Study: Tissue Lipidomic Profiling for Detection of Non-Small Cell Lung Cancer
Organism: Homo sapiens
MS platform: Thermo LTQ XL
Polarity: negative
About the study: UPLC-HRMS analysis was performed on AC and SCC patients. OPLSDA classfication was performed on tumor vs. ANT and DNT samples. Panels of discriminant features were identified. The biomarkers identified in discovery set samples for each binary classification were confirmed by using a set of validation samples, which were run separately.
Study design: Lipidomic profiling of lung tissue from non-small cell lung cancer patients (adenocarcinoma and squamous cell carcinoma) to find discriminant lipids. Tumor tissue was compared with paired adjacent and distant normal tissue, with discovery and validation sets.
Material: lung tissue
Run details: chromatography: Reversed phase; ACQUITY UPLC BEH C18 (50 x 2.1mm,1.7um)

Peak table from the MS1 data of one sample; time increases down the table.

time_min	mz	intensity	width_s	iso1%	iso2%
13.28	133.9980	5.1e5	7	-	-
13.28	771.6342	2.3e5	18	48	-
13.28	696.6140	2.2e5	37	-	-
13.28	670.5977	1.4e5	15	-	-
13.28	657.5607	1.0e5	20	34	-
13.28	228.1595	4.4e4	22	-	-
13.28	936.6697	4.4e4	14	-	-
13.28	687.5879	4.2e4	11	-	-
13.28	127.0020	3.8e4	64	-	-
13.28	122.0312	3.3e4	40	-	-
13.28	237.0254	3.1e4	6	-	-
13.28	473.2817	3.0e4	15	-	-
13.28	172.6520	2.9e4	27	-	-
13.30	716.6187	2.9e5	19	49	-
13.30	860.6377	2.6e5	64	-	-
13.30	644.5963	2.1e5	36	59	18
13.30	990.7081	1.8e5	45	57	-
13.30	890.6379	1.3e5	15	-	-
13.30	784.6086	1.1e5	18	-	-
13.30	772.5103	1.1e5	32	-	-
13.30	1154.7752	4.6e4	8	-	-
13.30	706.5897	4.4e4	10	-	-
13.30	987.6326	3.7e4	14	-	-
13.32	870.6635	2.0e5	25	-	-
13.32	743.6064	1.3e5	14	-	-
13.32	893.6646	8.5e4	12	-	-
13.32	1170.2894	8.4e4	19	-	-
13.32	233.1536	5.7e4	49	-	-
13.32	897.6792	4.2e4	8	-	-
13.32	613.5584	2.7e4	10	-	-
13.34	133.9980	5.3e5	29	-	-
13.34	871.6588	3.9e5	8	52	29
13.34	946.6895	1.4e5	15	-	-
13.34	771.5731	8.5e4	39	-	-
13.34	207.9749	4.8e4	42	-	-
13.34	858.5907	4.5e4	25	-	-
13.34	973.6432	4.5e4	19	-	-
13.37	746.5642	2.6e5	15	43	-
13.37	848.6137	2.5e5	13	38	-
13.37	817.6409	1.7e5	23	-	-
